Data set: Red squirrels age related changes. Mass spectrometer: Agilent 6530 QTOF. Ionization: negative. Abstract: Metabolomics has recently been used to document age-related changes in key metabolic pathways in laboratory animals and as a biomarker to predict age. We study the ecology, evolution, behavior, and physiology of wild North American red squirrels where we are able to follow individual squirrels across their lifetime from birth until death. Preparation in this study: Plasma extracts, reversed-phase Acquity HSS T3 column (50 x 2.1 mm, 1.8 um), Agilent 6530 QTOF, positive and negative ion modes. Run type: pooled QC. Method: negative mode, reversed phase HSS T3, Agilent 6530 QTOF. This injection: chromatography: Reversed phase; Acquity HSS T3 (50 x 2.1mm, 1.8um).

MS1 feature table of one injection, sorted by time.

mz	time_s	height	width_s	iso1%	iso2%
368.248	1366	6.6e3	3	-	-
193.858	1366	4.8e3	2	-	-
191.860	1366	4.6e3	2	-	-
659.397	1366	4.5e3	4	35	-
153.869	1366	4.3e3	3	-	-
442.155	1366	4.3e3	4	39	44
877.660	1366	4.2e3	3	68	-
640.404	1366	3.6e3	3	-	-
456.140	1366	3.2e3	4	44	-
155.866	1366	2.7e3	3	-	-
215.032	1366	2.7e3	3	-	-
963.625	1366	2.4e3	4	89	69
179.056	1366	2.3e3	5	-	-
136.890	1366	2.3e3	7	-	-
680.384	1366	2.2e3	4	-	-
934.635	1366	2.1e3	4	75	69
118.926	1366	2.1e3	3	-	-
725.578	1366	2.1e3	4	52	-
131.047	1366	2.1e3	4	-	-
423.232	1366	1.9e3	2	-	-
990.686	1366	1.8e3	4	-	-
380.265	1366	1.8e3	4	-	-
684.423	1366	1.8e3	5	-	-
446.149	1366	1.8e3	3	-	-
353.204	1366	1.7e3	3	-	-
665.405	1366	1.7e3	6	-	-
195.811	1366	1.7e3	2	-	-
447.158	1366	1.6e3	3	-	-
703.497	1366	1.6e3	4	55	-
195.852	1366	1.6e3	2	-	-
738.381	1366	1.5e3	3	-	-
893.631	1366	1.5e3	3	-	-
820.374	1366	1.4e3	2	-	-
446.332	1366	1.4e3	3	-	-
488.159	1366	1.3e3	4	-	-
293.181	1366	1.3e3	5	-	-
883.677	1366	7.8e3	4	63	-
658.392	1366	5.8e3	5	-	-
443.317	1366	4.7e3	5	34	-
424.155	1366	4.1e3	2	43	-
951.664	1366	3.1e3	3	65	-
197.808	1366	1.9e3	2	-	-
586.354	1366	1.8e3	3	-	-
585.362	1366	1.8e3	4	-	-
681.388	1366	1.7e3	4	-	-
732.425	1366	1.6e3	5	-	-
747.436	1366	1.6e3	3	-	-
487.310	1366	1.5e3	18	-	-
502.172	1366	1.4e3	2	-	-
672.430	1366	1.3e3	6	-	-
473.307	1367	7.8e3	3	35	27
694.429	1367	4.2e3	4	58	35
717.432	1367	4.2e3	4	49	-
405.176	1367	4.1e3	3	-	-
708.439	1367	3.2e3	5	-	-
639.417	1367	3.0e3	4	-	-
433.170	1367	2.5e3	4	-	-
414.131	1367	2.1e3	4	-	-
746.436	1367	1.9e3	4	-	-
750.400	1367	1.9e3	5	65	74
407.172	1367	1.6e3	5	-	-
450.178	1367	1.4e3	6	-	-
709.441	1367	2.6e3	3	-	-
653.372	1367	2.3e3	4	-	-
407.105	1367	2.3e3	3	-	-
652.375	1367	2.0e3	8	-	-
399.323	1367	1.4e3	5	-	-
707.409	1367	1.4e3	5	-	-
473.168	1367	1.4e3	5	-	-
816.613	1368	8.5e3	4	55	18
409.187	1368	3.7e3	5	-	-
483.196	1368	2.5e3	6	-	-
654.332	1368	2.3e3	4	-	-
394.183	1368	2.1e3	6	-	-
829.653	1368	6.5e3	2	53	45
477.182	1368	1.9e3	5	-	-
313.236	1368	1.5e3	4	-	-
839.686	1368	1.4e3	2	-	-
367.158	1368	1.4e3	2	-	-
408.162	1369	4.5e3	6	-	-
651.374	1369	4.0e3	5	-	-
674.421	1369	3.5e3	3	53	39
419.136	1369	2.6e3	4	23	-
627.400	1369	2.2e3	2	-	-
531.427	1369	1.5e3	3	-	-
427.164	1369	7.0e3	4	-	-
417.138	1369	3.8e3	5	-	-
429.163	1369	3.3e3	3	32	-
335.223	1369	2.5e3	4	-	-
421.329	1369	1.9e3	7	-	-
542.337	1369	1.8e3	3	-	-
532.303	1370	5.4e3	3	-	-
522.273	1370	2.1e3	3	-	-
987.678	1370	1.9e3	3	62	-
929.635	1370	1.9e3	2	-	-
564.241	1370	1.7e3	3	-	-
119.907	1370	1.4e3	5	-	-
566.345	1370	1.3e3	8	-	-
299.259	1370	6.8e3	3	24	-
982.707	1370	2.5e3	2	63	-
192.929	1370	2.0e3	3	-	-
440.188	1370	1.8e3	2	-	-
468.321	1370	1.5e3	2	-	-
231.932	1370	1.4e3	3	-	-
415.320	1370	1.4e3	3	-	-
591.458	1370	1.3e3	3	48	-
594.274	1370	1.3e3	2	-	-
494.326	1371	8.6e3	5	25	-
668.324	1371	2.7e3	5	-	-
540.331	1371	1.6e3	7	-	-
353.303	1371	1.5e3	3	-	-
380.275	1371	1.4e3	5	-	-
792.611	1372	4.3e3	3	-	-
618.398	1372	1.9e3	3	-	-
860.599	1372	1.8e3	2	-	-
382.178	1372	1.4e3	3	-	-
619.406	1372	1.3e3	5	-	-
613.399	1372	5.6e3	5	-	-
848.654	1372	4.9e3	3	63	-
409.168	1372	2.8e3	4	-	-
615.399	1372	2.5e3	6	51	-
622.374	1372	2.2e3	5	-	-
531.348	1372	1.9e3	2	-	-
636.413	1372	1.7e3	3	-	-
706.409	1372	1.7e3	4	56	-
681.392	1372	1.5e3	4	-	-
708.424	1372	1.4e3	4	-	-
688.436	1373	7.2e3	4	58	26
534.320	1373	6.9e3	3	-	-
418.157	1373	6.3e3	4	-	-
418.072	1373	6.2e3	3	-	-
764.615	1373	5.6e3	2	52	-
823.631	1373	5.6e3	4	51	56
442.168	1373	5.4e3	5	-	-
873.646	1373	5.4e3	4	63	39
610.395	1373	5.4e3	4	63	-
637.520	1373	4.9e3	3	-	-
384.258	1373	4.9e3	4	-	-
412.125	1373	4.8e3	2	-	-
670.427	1373	4.7e3	3	43	-
193.857	1373	4.4e3	3	-	-
400.158	1373	4.3e3	3	-	-
468.331	1373	4.1e3	2	33	-
663.415	1373	4.1e3	6	-	-
811.677	1373	4.0e3	3	67	-
191.861	1373	3.8e3	3	-	-
544.353	1373	2.9e3	4	-	-
215.032	1373	2.8e3	3	-	-
592.409	1373	2.6e3	3	-	-
805.657	1373	2.3e3	3	-	-
814.631	1373	2.3e3	2	52	-
591.433	1373	2.3e3	4	-	-
450.164	1373	2.2e3	4	-	-
728.396	1373	2.2e3	3	51	-
155.866	1373	2.2e3	3	-	-
702.418	1373	2.2e3	4	68	-
443.165	1373	2.1e3	6	-	-
371.228	1373	2.1e3	4	-	-
832.600	1373	2.0e3	2	-	-
642.405	1373	2.0e3	4	-	-
975.710	1373	2.0e3	2	-	-
861.685	1373	1.9e3	3	-	-
483.308	1373	1.9e3	6	-	-
660.407	1373	1.8e3	5	-	-
371.159	1373	1.7e3	4	-	-
778.591	1373	1.7e3	4	-	-
891.620	1373	1.6e3	3	66	59
311.321	1373	1.6e3	5	-	-
734.455	1373	1.6e3	4	-	-
624.430	1373	1.6e3	3	-	-
900.633	1373	1.5e3	2	-	-
524.290	1373	1.4e3	4	-	-
651.527	1373	9.6e3	4	50	17
607.465	1373	9.6e3	3	53	18
374.233	1373	9.3e3	3	-	-
424.148	1373	7.3e3	3	29	-
429.184	1373	7.1e3	6	34	-
416.079	1373	6.8e3	2	-	-
668.411	1373	6.7e3	3	-	-
363.209	1373	6.6e3	3	-	-
669.424	1373	6.5e3	4	-	-
657.483	1373	5.0e3	3	51	-
712.432	1373	4.5e3	2	-	-
661.520	1373	3.8e3	4	-	-
153.868	1373	3.8e3	4	-	-
713.436	1373	3.4e3	4	-	-
372.141	1373	3.0e3	4	-	-
879.663	1373	2.8e3	3	-	-
441.233	1373	2.7e3	4	-	-
722.438	1373	2.7e3	4	59	45
923.664	1373	2.7e3	3	-	-
718.428	1373	2.7e3	3	-	-
947.654	1373	2.6e3	3	81	51
898.662	1373	2.5e3	3	80	-
353.172	1373	2.5e3	3	-	-
719.438	1373	2.4e3	4	-	-
401.162	1373	2.4e3	3	-	-
431.191	1373	2.2e3	4	-	-
641.426	1373	2.0e3	4	-	-
515.352	1373	1.7e3	5	-	-
